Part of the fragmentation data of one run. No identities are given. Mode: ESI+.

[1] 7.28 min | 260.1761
strong (>30%): 146.062 175.066
medium (5-30%): 129.057 130.065 147.066 159.073 161.106 176.069 186.065 187.059 188.067 189.075 203.086 244.091 258.160

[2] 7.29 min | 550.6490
strong (>30%): 298.348
medium (5-30%): 175.963 299.348 312.198 322.130 549.032

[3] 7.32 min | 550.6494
strong (>30%): 298.350
medium (5-30%): 260.172 291.069 297.345 323.253 466.240 547.287 548.586 549.108

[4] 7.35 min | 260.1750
strong (>30%): 147.069 175.065 188.070 258.151
medium (5-30%): 123.047 146.056 160.024 174.066 186.070 189.076

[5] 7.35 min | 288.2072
strong (>30%): 175.063 186.055 286.180
medium (5-30%): 91.012 129.057 133.063 146.056 147.066 169.091 172.079 174.058 187.066 188.064 189.072 198.086 201.081 215.085 217.109

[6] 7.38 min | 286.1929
strong (>30%): 159.074 175.063 186.053 188.064 198.092
medium (5-30%): 146.063 147.066 158.066 172.079 174.058 183.077 185.083 196.081 200.070 201.075 202.079

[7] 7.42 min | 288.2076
strong (>30%): 175.060 186.055 188.068 286.176
medium (5-30%): 130.065 146.055 147.066 159.069 160.066 174.052 176.079 189.084 200.069 202.088 247.038 267.053 268.169

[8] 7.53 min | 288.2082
strong (>30%): 186.057
medium (5-30%): 121.911 139.137 146.059 150.995 175.064 185.083 187.066 188.064 189.076 200.073 201.075 227.197 286.182

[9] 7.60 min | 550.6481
strong (>30%): 313.184
medium (5-30%): 296.346 298.349 299.352 304.198 315.191 431.343 503.412 538.156
weak (<5%): 288.195 368.120

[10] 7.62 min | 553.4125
strong (>30%): 313.181 550.628 551.629
medium (5-30%): 263.196 298.348 314.185
weak (<5%): 315.182 492.671

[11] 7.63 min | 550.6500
strong (>30%): 313.182
medium (5-30%): 236.729 263.204 298.345 299.345 314.182
weak (<5%): 176.073 281.225 305.165 312.170 312.848 417.215 456.914 548.599

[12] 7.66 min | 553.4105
strong (>30%): 550.629 551.635
medium (5-30%): 298.344 313.182 314.189
weak (<5%): 263.194 272.120 275.284 287.169 296.336 299.351 314.841 315.169 346.746 481.249 510.431 551.359 553.408

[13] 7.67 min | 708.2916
strong (>30%): 667.244 669.237
medium (5-30%): 225.064 299.025 315.067 317.045 333.055 335.069 383.078 433.130 435.123 651.207 653.197 668.246 670.228 671.211 685.255
weak (<5%): 613.171

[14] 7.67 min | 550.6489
strong (>30%): 298.348 313.192
medium (5-30%): 283.143 286.187 296.331 299.362 314.180 315.180 502.413 508.345 547.842 548.389

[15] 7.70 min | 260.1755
strong (>30%): 175.064
medium (5-30%): 133.064 146.064 158.071 159.059 162.063 172.072 174.067 176.066 186.061 188.076 258.162

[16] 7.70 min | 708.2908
strong (>30%): 667.240 668.242 669.233
medium (5-30%): 220.182 227.083 299.032 333.057 335.073 383.084 385.083 416.129 433.126 651.201 652.214 653.211 670.239 685.266 687.261

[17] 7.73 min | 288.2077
strong (>30%): 175.064 186.058 187.059 188.072 286.180
medium (5-30%): 130.073 147.078 148.050 159.064 172.080 174.008 176.069 189.074 200.078 202.080 208.104 216.096 258.121

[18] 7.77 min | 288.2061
strong (>30%): 175.069 186.057 188.074 201.093 286.179
medium (5-30%): 146.056 172.071 174.050 189.085 203.084 216.087

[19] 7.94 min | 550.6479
strong (>30%): 183.155 239.248 243.208 269.969 298.347 298.722 299.052 299.372 548.364 548.614

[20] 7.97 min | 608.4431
strong (>30%): 221.099 225.050 300.054 314.218 335.071 339.260 510.486 518.960 525.281 563.843 564.267 569.244 605.444

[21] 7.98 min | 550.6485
strong (>30%): 224.037 296.323 298.346 313.190 482.258

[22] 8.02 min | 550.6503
strong (>30%): 147.074 286.175 298.345 300.187 334.045 485.300 490.368 508.366 548.526

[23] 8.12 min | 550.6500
strong (>30%): 298.350 299.347 302.288 485.439 511.363

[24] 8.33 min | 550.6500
strong (>30%): 286.185 298.356 313.100 344.221 452.388 509.389 548.376 548.710

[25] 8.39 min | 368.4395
strong (>30%): 88.082 200.146 221.006 284.298 366.314

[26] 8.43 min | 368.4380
strong (>30%): 130.167 184.884 284.291

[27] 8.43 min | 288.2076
strong (>30%): 175.066 186.057 286.182
medium (5-30%): 130.080 146.063 147.071 159.059 174.053 177.064 184.078 187.057 188.073 189.068 200.073 202.085 227.130 240.135

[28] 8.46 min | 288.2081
strong (>30%): 175.063 186.056 286.181
medium (5-30%): 146.063 147.066 159.066 160.032 162.054 163.062 176.065 183.068 187.056 188.073 189.076 201.084 228.130 233.095 244.132

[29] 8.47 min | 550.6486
strong (>30%): 296.335 298.349 324.033 510.380 528.749 546.364
medium (5-30%): 287.222 299.367 350.912 507.366

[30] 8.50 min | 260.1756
strong (>30%): 147.065 175.064 176.066 188.071 258.154
medium (5-30%): 159.066 172.080 186.065 189.077 201.085 203.096 226.248

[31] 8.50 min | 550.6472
strong (>30%): 170.120 286.189 298.352 299.361
medium (5-30%): 226.219 419.238 431.715 476.399 482.260 509.401 547.290

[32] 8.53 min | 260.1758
strong (>30%): 146.064 147.071 175.064 186.057
medium (5-30%): 148.073 172.088 174.058 176.074 187.066 188.078 189.085 201.075 258.146

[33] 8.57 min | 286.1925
strong (>30%): 147.066 175.059 186.057 202.079
medium (5-30%): 91.055 110.074 146.066 176.073 186.196 187.065 188.074 190.085 198.085 284.205

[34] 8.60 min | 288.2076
strong (>30%): 174.047 175.063 186.061 286.181
medium (5-30%): 145.071 146.060 147.066 156.145 159.066 171.077 173.084 182.104 187.066 188.071 200.068 201.066 202.080 228.111

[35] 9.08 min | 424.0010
strong (>30%): 289.012 307.018
medium (5-30%): 82.063 146.059 169.978 187.982 193.067 224.963 239.987 249.963 251.093 287.009 290.021 291.007 303.104 308.819 332.979 356.185

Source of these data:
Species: Pseudomonas aeruginosa
Mass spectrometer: microTOF LC
Run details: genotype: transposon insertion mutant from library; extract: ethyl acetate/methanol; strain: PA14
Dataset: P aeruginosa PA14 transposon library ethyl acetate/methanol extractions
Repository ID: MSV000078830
